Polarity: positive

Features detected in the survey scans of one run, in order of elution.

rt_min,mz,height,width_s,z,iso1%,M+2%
17.43,339.346,2.5e1,6,-,-,-
17.43,577.373,1.5e1,4,-,-,-
17.44,552.536,5.1e1,4,-,-,-
17.44,549.508,2.9e1,7,-,-,-
17.44,250.183,1.3e1,5,-,-,-
17.45,604.571,5.3e1,21,-,-,-
17.45,524.513,4.7e1,27,-,-,-
17.45,357.259,4.2e1,6,-,-,-
17.45,630.587,3.9e1,7,1,52,-
17.45,560.498,2.7e1,5,-,-,-
17.45,573.496,1.7e1,5,-,-,-
17.45,611.626,1.6e1,2,-,-,-
17.45,545.467,2.2e1,9,-,-,-
17.45,583.590,2.2e1,5,-,-,-
17.45,482.419,2.1e1,5,-,-,-
17.46,652.655,3.5e1,8,-,-,-
17.46,574.523,3.3e1,8,-,-,-
17.46,647.626,3.3e1,4,-,-,-
17.46,623.625,3.0e1,8,-,-,-
17.46,443.329,2.8e1,7,-,-,-
17.46,572.504,2.7e1,4,-,-,-
17.46,565.536,2.3e1,5,-,-,-
17.46,509.467,1.7e1,7,-,-,-
17.47,650.642,5.2e1,8,-,-,-
17.47,522.483,3.8e1,4,-,-,-
17.47,526.535,3.1e1,9,-,-,-
17.47,751.501,3.0e1,4,-,-,-
17.47,649.645,2.8e1,5,-,-,-
17.47,685.196,2.6e1,6,-,-,-
17.47,714.674,2.3e1,4,-,-,-
17.47,699.229,2.1e1,4,-,-,-
17.47,496.482,2.1e1,5,-,-,-
17.48,694.493,5.3e1,4,-,-,-
17.48,764.504,4.6e1,5,-,-,-
17.48,674.648,4.1e1,3,-,-,-
17.48,658.630,3.3e1,4,-,-,-
17.48,684.207,2.9e1,6,-,-,-
17.48,532.479,1.8e1,4,-,-,-
17.48,533.366,1.7e1,5,-,-,-
17.49,540.540,4.7e1,3,-,-,-
17.49,591.550,3.6e1,9,-,-,-
17.49,529.406,2.9e1,7,-,-,-
17.49,473.344,2.7e1,5,-,-,-
17.49,498.501,1.6e1,8,-,-,-
17.50,805.467,5.3e1,2,-,-,-
17.50,882.479,4.6e1,3,-,-,-
17.50,616.558,4.5e1,3,-,-,-
17.50,588.544,4.4e1,13,-,-,-
17.50,609.605,4.4e1,4,-,-,-
17.50,750.502,4.3e1,4,-,-,-
17.50,554.552,4.1e1,6,-,-,-
17.50,828.505,3.7e1,3,-,-,-
17.50,536.497,3.6e1,3,-,-,-
17.50,843.530,3.1e1,3,-,-,-
17.50,512.501,3.0e1,2,-,-,-
17.50,563.519,2.8e1,4,-,-,-
17.50,521.473,2.8e1,7,-,-,-
17.50,702.669,2.5e1,5,-,-,-
17.50,526.417,1.6e1,4,-,-,-
17.50,742.462,1.2e1,5,-,-,-
17.50,500.513,1.0e1,5,-,-,-
17.50,725.416,4.9e1,3,-,-,-
17.50,676.666,3.8e1,6,-,-,-
17.50,834.478,3.8e1,3,-,-,-
17.50,789.461,3.6e1,3,-,-,-
17.50,695.497,3.6e1,5,-,-,-
17.50,569.590,2.6e1,7,-,-,-
17.50,755.420,2.6e1,3,-,-,-
17.50,839.455,2.3e1,4,-,-,-
17.50,508.471,2.1e1,5,-,-,-
17.50,484.399,2.1e1,4,-,-,-
17.50,733.560,2.1e1,7,-,-,-
17.50,659.607,2.0e1,4,-,-,-
17.50,577.390,1.8e1,6,-,-,-
17.51,959.564,3.2e1,5,-,-,-
17.51,647.613,2.4e1,4,-,-,-
17.52,401.286,4.6e1,7,-,-,-
17.52,610.610,4.4e1,7,-,-,-
17.52,548.515,4.2e1,5,-,-,-
17.52,705.522,3.9e1,3,-,-,-
17.52,674.658,3.6e1,4,-,-,-
17.52,593.571,3.5e1,20,-,-,-
17.53,589.524,2.3e1,4,-,-,-
17.53,584.481,2.2e1,5,-,-,-
17.53,677.668,2.0e1,4,-,-,-
17.53,514.522,1.6e1,9,-,-,-
17.54,182.194,5.1e1,2,-,-,-
17.54,564.550,5.1e1,10,-,-,-
17.54,632.604,4.9e1,7,-,-,-
17.54,568.568,4.7e1,9,-,-,-
17.54,602.548,3.9e1,3,-,-,-
17.54,630.581,3.5e1,5,-,-,-
17.54,704.700,2.1e1,3,-,-,-
17.54,542.441,1.8e1,3,-,-,-
17.55,708.514,3.5e1,3,-,-,-
17.55,526.522,3.2e1,8,-,-,-
17.55,535.487,2.6e1,9,-,-,-
17.55,371.266,2.5e1,9,-,-,-
17.55,537.507,2.3e1,5,-,-,-
17.55,519.464,1.8e1,3,-,-,-
17.55,662.445,1.5e1,5,-,-,-
17.56,646.623,4.8e1,5,-,-,-
17.56,574.525,3.3e1,8,-,-,-
17.56,385.297,3.2e1,4,-,-,-
17.56,560.506,3.1e1,8,-,-,-
17.56,510.497,3.1e1,7,-,-,-
17.56,586.522,2.5e1,4,-,-,-
17.56,555.558,2.1e1,4,-,-,-
17.56,518.463,1.8e1,4,-,-,-
17.56,526.408,1.5e1,3,-,-,-
17.56,102.129,3.9e1,14,-,-,-
17.56,567.568,2.6e1,3,-,-,-
17.57,609.597,3.1e1,5,-,-,-
17.57,112.087,2.5e1,20,-,-,-
17.58,605.578,2.8e1,5,-,-,-
17.58,549.510,2.5e1,4,-,-,-
17.58,341.266,2.4e1,4,-,-,-
17.58,619.447,2.0e1,8,-,-,-
17.58,484.391,1.4e1,5,-,-,-
17.59,357.263,4.7e1,5,-,-,-
17.59,102.125,4.0e1,6,-,-,-
17.59,662.643,3.8e1,2,-,-,-
17.59,588.526,3.8e1,6,-,-,-
17.59,508.489,2.4e1,3,-,-,-
17.59,533.472,2.2e1,4,-,-,-
17.60,630.597,3.5e1,11,-,-,-
17.60,692.693,2.6e1,7,-,-,-
17.60,173.078,1.4e1,4,-,-,-
17.60,261.135,1.4e1,5,-,-,-
17.61,265.963,5.3e1,4,-,-,-
17.61,685.432,5.0e1,9,1,56,-
17.61,709.495,2.4e1,4,-,-,-
17.61,270.980,1.6e1,6,-,-,-
17.61,407.322,1.3e1,4,-,-,-
17.61,647.504,1.1e1,3,-,-,-
17.61,650.659,4.7e1,3,-,-,-
17.61,540.538,3.9e1,5,-,-,-
17.62,538.530,4.8e1,12,1,47,-
17.62,158.962,3.1e1,10,-,-,-
17.62,637.648,3.1e1,5,-,-,-
17.62,469.923,2.3e1,7,-,-,-
17.62,523.479,1.8e1,4,-,-,-
17.62,701.413,1.6e1,3,-,-,-
17.62,682.622,1.4e1,3,-,-,-
17.63,401.290,4.3e1,10,-,-,-
17.63,562.522,4.1e1,5,-,-,-
17.63,158.967,4.1e1,10,-,-,-
17.63,582.595,4.0e1,3,1,46,-
17.63,595.585,3.0e1,5,-,-,-
17.63,273.165,2.6e1,3,-,-,-
17.63,102.089,2.2e1,4,-,-,-
17.63,490.420,1.0e1,9,-,-,-
17.64,662.650,4.7e1,12,1,67,78
17.64,694.492,2.5e1,7,-,-,-
17.64,690.688,2.4e1,5,-,-,-
17.64,558.503,2.1e1,4,-,-,-
17.64,721.521,1.9e1,2,-,-,-
17.64,482.469,1.3e1,5,-,-,-
17.65,129.988,4.3e1,7,-,-,-
17.65,602.560,4.0e1,9,-,-,-
17.65,445.310,3.0e1,9,-,-,-
17.65,587.521,2.1e1,6,-,-,-
17.65,696.642,1.7e1,7,-,-,-
17.65,699.641,1.0e1,4,-,-,-
17.66,646.604,4.7e1,4,-,-,-
17.66,708.513,2.9e1,7,-,-,-
17.66,600.526,2.6e1,4,-,-,-
17.66,695.474,1.7e1,7,-,-,-
17.66,479.440,9.9e0,3,-,-,-
17.67,607.589,3.3e1,8,-,-,-
17.67,549.502,2.7e1,8,-,-,-
17.67,520.476,2.5e1,7,-,-,-
17.67,575.515,2.4e1,7,-,-,-
17.67,473.350,2.3e1,5,-,-,-
17.67,695.493,2.1e1,4,-,-,-
17.67,693.705,1.5e1,5,-,-,-
17.67,644.594,3.8e1,4,-,-,-
17.67,571.479,2.7e1,5,-,-,-
17.67,700.666,2.6e1,5,-,-,-
17.67,641.571,1.8e1,6,-,-,-
17.67,750.509,1.7e1,4,-,-,-
17.67,517.433,1.5e1,3,-,-,-
17.68,574.522,3.6e1,3,-,-,-
17.68,593.583,3.6e1,4,-,-,-
17.68,577.529,3.1e1,5,-,-,-
17.68,649.638,2.8e1,9,-,-,-
17.68,675.645,2.1e1,4,-,-,-
17.68,682.595,2.0e1,2,-,-,-
17.69,650.653,5.0e1,5,-,-,-
17.69,576.540,4.9e1,9,-,-,-
17.69,581.588,3.8e1,8,-,-,-
17.69,579.553,3.6e1,6,-,-,-
17.69,567.568,3.3e1,2,-,-,-
17.69,572.468,2.7e1,5,-,-,-
17.69,619.590,2.5e1,5,-,-,-
17.69,413.253,2.4e1,6,-,-,-
17.69,661.638,2.3e1,6,-,-,-
17.69,680.691,1.9e1,6,-,-,-
17.69,513.404,1.6e1,5,-,-,-
17.69,421.338,1.3e1,3,-,-,-
